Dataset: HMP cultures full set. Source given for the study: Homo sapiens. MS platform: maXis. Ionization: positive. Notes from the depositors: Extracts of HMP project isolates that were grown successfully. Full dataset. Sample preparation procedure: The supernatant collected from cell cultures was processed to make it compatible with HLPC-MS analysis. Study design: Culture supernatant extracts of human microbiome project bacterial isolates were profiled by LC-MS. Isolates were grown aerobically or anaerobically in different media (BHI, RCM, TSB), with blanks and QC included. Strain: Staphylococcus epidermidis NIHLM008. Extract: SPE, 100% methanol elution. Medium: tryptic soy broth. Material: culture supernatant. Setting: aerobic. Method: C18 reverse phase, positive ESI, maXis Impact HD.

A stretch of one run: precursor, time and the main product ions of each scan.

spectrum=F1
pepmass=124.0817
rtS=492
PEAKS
83.0548   8
106.0586   7
108.0612   3
124.0821   100

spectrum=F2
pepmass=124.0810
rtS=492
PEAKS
79.0468   8
82.0605   4
83.0544   5
106.0713   12
124.0797   100

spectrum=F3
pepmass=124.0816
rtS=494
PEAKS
83.0537   5
84.0366   7
93.0467   9
106.0693   13
124.0815   100

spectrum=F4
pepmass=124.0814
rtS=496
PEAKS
106.0671   11
108.0436   10
124.0810   100

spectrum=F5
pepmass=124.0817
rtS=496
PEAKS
123.0385   4
123.0960   11
123.9604   4
123.9752   4
124.0821   100

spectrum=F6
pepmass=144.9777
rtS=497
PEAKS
80.9326   6
121.9592   100
122.9645   3
123.9651   10
131.9556   4
144.9776   16

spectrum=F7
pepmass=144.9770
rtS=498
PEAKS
100.0410   10
121.9597   100
123.9568   11
131.9505   9

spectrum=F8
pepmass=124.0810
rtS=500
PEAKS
83.0527   4
106.0683   5
107.0563   4
121.9558   4
124.0809   100

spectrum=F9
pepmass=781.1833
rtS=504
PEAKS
167.0569   3
224.0636   3
225.0489   4
226.0402   6
266.9961   3
285.0074   3
301.0534   3
355.0711   3
356.0659   4
371.1003   7
372.1029   5
373.1050   4
374.0935   3
429.0818   2
445.1165   3
447.1155   3
504.1056   3
781.1818   100

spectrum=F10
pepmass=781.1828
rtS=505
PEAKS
223.0545   6
225.0391   8
226.0416   8
285.0081   5
299.0633   7
300.0621   9
301.0529   7
355.0643   5
356.0715   6
359.0295   6
371.0980   8
372.1008   11
373.0978   11
374.0891   5
430.0918   6
431.0870   7
779.5041   6
781.1861   100

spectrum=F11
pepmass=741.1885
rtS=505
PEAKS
149.0390   24
167.0499   47
225.0368   37
239.0920   26
268.9798   13
281.0506   15
285.0088   14
299.0574   100
300.0616   38
301.0618   17
326.9670   12
344.9760   12
355.0669   14
359.0250   31
415.0344   22
429.0921   18
503.1091   13
504.0966   17

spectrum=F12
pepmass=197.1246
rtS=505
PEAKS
103.0524   9
104.0436   8
109.0963   4
120.0751   16
123.1095   4
124.1089   8
137.0861   10
147.1118   11
154.0589   6
154.1279   8
182.1037   6
197.1241   100

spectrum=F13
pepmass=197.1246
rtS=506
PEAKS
84.0715   15
120.0768   10
121.0779   4
122.1022   6
130.0791   11
148.0928   7
154.0724   5
157.9522   7
180.0928   5
197.1242   100

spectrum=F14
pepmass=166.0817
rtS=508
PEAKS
91.0474   2
103.0474   12
104.0503   2
107.0424   2
120.0741   100
121.0793   3
122.0803   2
124.0825   5
131.0447   11
139.0249   2
139.1169   3
162.9757   2
166.0798   20

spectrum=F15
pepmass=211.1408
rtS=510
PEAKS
86.0886   30
98.0547   12
123.0770   6
127.0831   5
183.1496   7
184.1481   3
185.1051   4
188.0653   5
211.1406   100

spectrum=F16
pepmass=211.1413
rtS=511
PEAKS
82.0696   6
86.0887   17
87.0902   4
95.0718   5
98.0508   9
114.0823   5
121.0901   4
123.1134   6
135.1083   7
138.1201   4
139.1254   4
153.0770   4
169.0917   4
170.1852   4
189.1108   6
193.1422   4
211.1406   100

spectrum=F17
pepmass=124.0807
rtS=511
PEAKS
83.0531   10
95.0503   5
106.0667   26
124.0800   100

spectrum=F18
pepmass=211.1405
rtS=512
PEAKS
84.0783   6
86.0888   19
98.0466   6
114.0847   8
127.0781   12
135.1128   8
154.0738   4
165.0498   10
166.1416   8
168.1590   5
183.1440   5
195.1054   6
211.1413   100

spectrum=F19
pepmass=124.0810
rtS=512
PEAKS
83.0515   7
106.0667   12
124.0817   100

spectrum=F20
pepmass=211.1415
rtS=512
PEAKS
84.0351   10
86.0882   46
112.0825   10
114.0787   10
121.0960   9
128.0977   9
154.0655   5
183.1402   7
211.1394   100

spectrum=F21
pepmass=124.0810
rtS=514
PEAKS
83.0506   7
106.0713   10
124.0808   100

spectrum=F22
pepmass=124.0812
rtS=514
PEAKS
83.0542   6
96.0350   3
106.0642   10
107.0674   3
124.0817   100

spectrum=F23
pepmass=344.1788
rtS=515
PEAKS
90.9687   10
106.9554   10
116.0642   100
162.9047   12
183.1136   8
191.8764   8
201.1188   51
209.0921   12
227.0965   13
229.1155   44
241.0232   5
262.8317   17
342.2596   6
342.3652   9
344.1797   8

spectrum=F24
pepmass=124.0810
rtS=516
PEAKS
104.0496   5
105.0579   3
106.0669   4
124.0818   100

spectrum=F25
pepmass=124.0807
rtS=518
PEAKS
83.0541   4
106.0651   14
124.0811   100

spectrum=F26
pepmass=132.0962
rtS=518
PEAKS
86.0884   100
87.0939   4
87.9969   8
97.0033   8
103.0442   10
111.0149   13
115.0377   6
115.9567   6
118.0174   11
121.9598   9
132.0956   39

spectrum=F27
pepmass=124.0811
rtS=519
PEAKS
84.0724   3
106.0659   14
124.0803   100

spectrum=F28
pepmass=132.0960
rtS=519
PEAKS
86.0893   100
87.0465   7
111.0134   20
118.9514   6
120.9982   3

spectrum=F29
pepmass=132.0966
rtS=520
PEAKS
86.0897   100
97.0025   5
97.9933   7
103.0470   13
109.0119   7
121.9604   6
132.0959   42

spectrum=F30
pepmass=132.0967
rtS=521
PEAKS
86.0889   100
87.0909   15
87.9970   29
97.0023   7
99.0014   9
103.0485   10
106.0084   11
107.0038   3
109.0106   10
120.0229   7
126.9619   8
132.0974   45

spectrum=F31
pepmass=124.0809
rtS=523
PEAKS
83.0518   3
106.0644   11
107.0504   9
107.0691   4
121.9601   5
124.0807   100

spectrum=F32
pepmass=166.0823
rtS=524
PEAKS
83.0548   5
91.0462   3
93.0647   6
103.0470   10
111.0536   4
120.0747   100
121.0800   4
149.0553   4
150.0475   3
166.0812   48

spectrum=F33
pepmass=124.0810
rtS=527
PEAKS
106.0694   8
124.0800   100

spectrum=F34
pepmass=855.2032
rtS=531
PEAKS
149.0408   12
224.0620   9
225.0408   25
226.0428   13
267.0014   18
283.0321   10
286.0074   11
286.9944   11
299.0611   33
300.0627   9
355.0719   24
356.0683   18
357.0612   10
371.0984   35
372.1007   28
373.0979   13
445.1200   9
855.2047   100

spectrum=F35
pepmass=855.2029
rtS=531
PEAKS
223.0647   6
225.0414   10
285.0098   10
286.0188   6
287.0091   6
299.0613   12
300.0535   7
355.0714   22
357.0630   10
371.0996   27
372.1005   25
373.0915   15
429.0894   6
430.0971   10
445.1209   14
446.1248   8
447.1143   15
855.2026   100

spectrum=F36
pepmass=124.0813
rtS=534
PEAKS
82.0587   4
83.0510   11
84.0426   4
106.0679   4
124.0817   100

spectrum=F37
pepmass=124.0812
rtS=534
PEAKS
106.0658   4
124.0818   100

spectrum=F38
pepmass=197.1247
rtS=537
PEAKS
120.0738   54
121.0975   8
122.1036   12
136.0698   9
169.1278   19
181.0914   12
197.1264   100

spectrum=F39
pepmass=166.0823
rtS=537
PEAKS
79.0496   7
80.9418   4
102.0382   4
103.0476   9
107.0412   4
107.0609   4
120.0750   100
121.0788   8
124.0822   15
125.0754   3
131.0459   5
148.1184   5
150.0516   3
166.0834   29

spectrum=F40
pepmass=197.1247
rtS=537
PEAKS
107.0791   10
120.0780   14
123.0525   10
123.0861   14
130.0830   11
137.1136   5
141.1375   10
154.0701   16
157.9427   9
181.0631   13
181.1561   8
197.1237   100

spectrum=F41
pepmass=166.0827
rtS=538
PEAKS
83.0405   5
109.0657   4
114.0594   4
119.0782   3
120.0749   100
121.0777   23
124.0804   11
131.0415   5
149.0555   3

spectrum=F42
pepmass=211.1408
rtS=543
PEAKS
79.0072   4
86.0730   6
86.0886   23
140.0464   6
145.0311   4
151.1389   6
165.9781   3
166.0908   6
175.0552   4
183.1589   6
184.1516   3
184.9420   3
194.1633   4
195.0695   6
211.1413   100

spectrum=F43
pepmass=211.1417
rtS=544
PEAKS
84.0400   8
86.0905   13
98.0511   18
110.0896   6
114.0820   9
133.0832   5
151.1076   6
211.1396   100

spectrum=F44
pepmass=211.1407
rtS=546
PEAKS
81.0623   11
86.0883   18
93.0607   4
98.0552   13
137.0990   4
138.1255   6
140.0572   5
150.1235   8
150.9527   6
151.1103   3
153.0609   4
154.0712   19
156.0732   4
167.0359   7
169.0727   5
211.1425   100

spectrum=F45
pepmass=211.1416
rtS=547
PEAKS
86.0525   12
86.0890   17
98.0538   8
112.0732   8
140.0629   6
152.1072   8
153.0612   13
154.0691   19
183.1457   11
211.1416   100

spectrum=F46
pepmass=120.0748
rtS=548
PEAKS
98.9341   8
103.0486   25
105.0636   48
113.9546   10
120.0756   100

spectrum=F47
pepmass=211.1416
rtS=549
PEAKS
84.0734   8
86.0869   31
98.0575   23
114.0879   9
119.0488   10
135.1087   8
136.0714   10
136.1144   9
137.0910   13
154.0517   11
154.0694   22
167.9833   7
168.1292   7
183.1422   13
211.1425   100

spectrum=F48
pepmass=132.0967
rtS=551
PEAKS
86.0882   100
87.0974   11
97.0052   15
103.0468   20
107.0062   10
115.9583   6
117.9525   15
132.0970   56

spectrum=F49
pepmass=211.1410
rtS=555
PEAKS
110.0491   4
111.0729   9
123.0775   7
138.1214   13
152.1363   8
158.0314   5
168.0729   8
170.1524   5
184.1498   7
211.1424   100

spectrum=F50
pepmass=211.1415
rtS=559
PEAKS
83.0706   4
98.0535   17
114.0875   6
121.0919   3
121.1076   5
138.1242   6
155.1444   6
182.1673   4
211.1441   100

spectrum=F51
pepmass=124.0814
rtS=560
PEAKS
82.0631   4
83.0397   5
124.0809   100

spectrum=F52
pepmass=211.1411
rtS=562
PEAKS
81.0603   4
86.0536   11
86.0883   29
98.0520   9
113.0650   8
121.0950   10
151.1075   9
153.1529   8
175.1460   11
183.1464   8
184.1540   7
185.0729   12
211.1417   100

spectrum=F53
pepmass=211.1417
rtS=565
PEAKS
82.9357   5
85.9571   4
86.0694   4
86.0884   13
98.0519   10
99.1104   8
104.0426   7
107.0436   10
114.0825   5
129.0453   8
138.1188   10
154.0687   7
165.0526   12
167.0997   7
183.1452   14
193.0776   6
195.1432   9
211.1432   100

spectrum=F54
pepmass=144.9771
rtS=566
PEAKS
103.9509   1
118.0587   2
121.9608   100
122.0688   1
122.9654   3
123.9580   16
125.9586   2
131.9548   10
133.9511   2
144.9771   19

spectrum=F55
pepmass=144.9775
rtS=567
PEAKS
75.9371   2
84.0383   3
98.0274   3
103.9313   2
103.9498   1
121.9610   100
123.9579   22
131.9388   4
131.9537   6
133.9565   2
144.9764   17

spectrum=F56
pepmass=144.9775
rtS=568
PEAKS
103.9483   3
118.0721   3
121.9356   2
121.9612   100
122.9472   1
122.9651   7
123.9557   7
131.9550   15
133.9602   3
144.9746   11

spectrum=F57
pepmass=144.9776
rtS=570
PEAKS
103.9461   3
121.9605   100
123.9585   19
131.9566   10
132.9603   2
133.9544   2
144.9771   18

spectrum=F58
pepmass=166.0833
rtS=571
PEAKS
82.0557   3
103.0462   13
107.0413   5
107.1129   2
110.0653   4
120.0747   100
121.0750   10
124.0800   37
125.0647   4
126.0809   3
131.0440   7
137.0771   4
139.1151   3
139.1306   5
149.0541   4

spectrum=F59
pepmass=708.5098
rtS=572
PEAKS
251.0466   6
327.0788   36
328.0758   7
383.1408   16
439.2043   50
440.2056   19
495.2637   88
496.2724   18
497.2716   6
551.3264   20
552.3322   7
607.3884   19
608.3966   12
663.4537   100
664.4557   34
665.4558   5
705.4551   5
708.5061   6

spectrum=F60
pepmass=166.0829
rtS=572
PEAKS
103.0477   4
120.0747   100
121.0829   12
124.0835   9
139.1268   8
166.0842   34

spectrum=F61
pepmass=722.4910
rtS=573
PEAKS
251.0461   5
327.0793   20
328.0800   2
383.1394   11
439.2035   29
440.2069   10
495.2662   44
496.2686   13
497.2734   2
551.3252   8
607.3906   15
608.3894   5
663.4531   69
664.4580   28
665.4550   5
685.4349   100
686.4371   31
703.4537   2

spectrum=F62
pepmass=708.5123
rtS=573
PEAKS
251.0496   8
327.0772   20
328.0817   9
383.1478   9
439.2045   32
440.2052   8
495.2053   5
495.2671   69
496.2739   24
551.3252   10
552.3290   6
607.3932   21
608.3864   9
663.4540   100
664.4597   45
665.4514   7
705.4858   6
708.5101   9

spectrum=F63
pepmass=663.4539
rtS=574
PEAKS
148.1160   10
251.0471   27
327.0798   30
328.0902   9
383.1387   26
384.1447   12
439.2043   100
440.2086   24
495.2640   77
496.2677   35
497.2732   15
551.3296   35
607.3348   10
607.3943   100
608.3915   34
609.4073   13
661.4467   25
663.4579   84

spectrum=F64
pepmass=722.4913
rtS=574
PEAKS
251.0461   14
327.0769   20
363.1659   9
383.1476   9
439.2036   33
440.2273   6
495.2668   51
496.2682   19
497.2684   11
551.3269   5
607.3956   23
608.3918   12
663.4470   54
664.4548   16
685.4342   100
686.4385   24
687.4348   5
703.4437   6

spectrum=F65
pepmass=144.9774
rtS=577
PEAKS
98.9479   2
103.9500   5
121.9607   100
122.9616   2
123.9584   13
131.9568   13
133.9562   3
144.9773   18

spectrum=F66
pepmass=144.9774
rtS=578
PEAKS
84.0700   2
87.0342   1
103.9505   2
121.9604   100
122.9612   3
123.9581   11
131.9568   11
144.9788   14

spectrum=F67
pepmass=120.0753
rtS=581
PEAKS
80.9314   4
81.0262   5
103.0485   10
105.0608   22
106.0078   9
120.0753   100

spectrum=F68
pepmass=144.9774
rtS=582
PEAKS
103.9528   1
115.9611   2
121.9607   100
123.9577   12
131.9559   9
143.0650   1
144.9764   14

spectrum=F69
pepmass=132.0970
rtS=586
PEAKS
78.9913   5
85.0382   6
86.0889   100
87.0889   9
106.0091   8
115.9566   5
117.9611   6
121.9588   9
122.1009   9
132.0985   34

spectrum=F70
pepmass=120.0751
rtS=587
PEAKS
79.0460   11
87.9948   10
91.0482   9
93.0582   8
105.0635   47
118.0591   10
120.0753   100

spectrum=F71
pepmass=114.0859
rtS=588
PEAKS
109.0008   12
114.0832   100

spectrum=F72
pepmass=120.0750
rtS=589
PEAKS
91.0495   7
97.0023   7
103.0457   20
105.0653   48
106.0072   6
118.0626   5
120.0754   100

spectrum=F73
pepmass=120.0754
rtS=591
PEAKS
91.0521   6
93.0627   4
103.0481   3
105.0644   36
120.0746   100

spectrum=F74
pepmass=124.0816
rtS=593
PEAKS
76.0038   2
82.9372   1
83.0548   7
100.9433   2
106.0676   6
107.0706   2
109.0679   2
124.0820   100
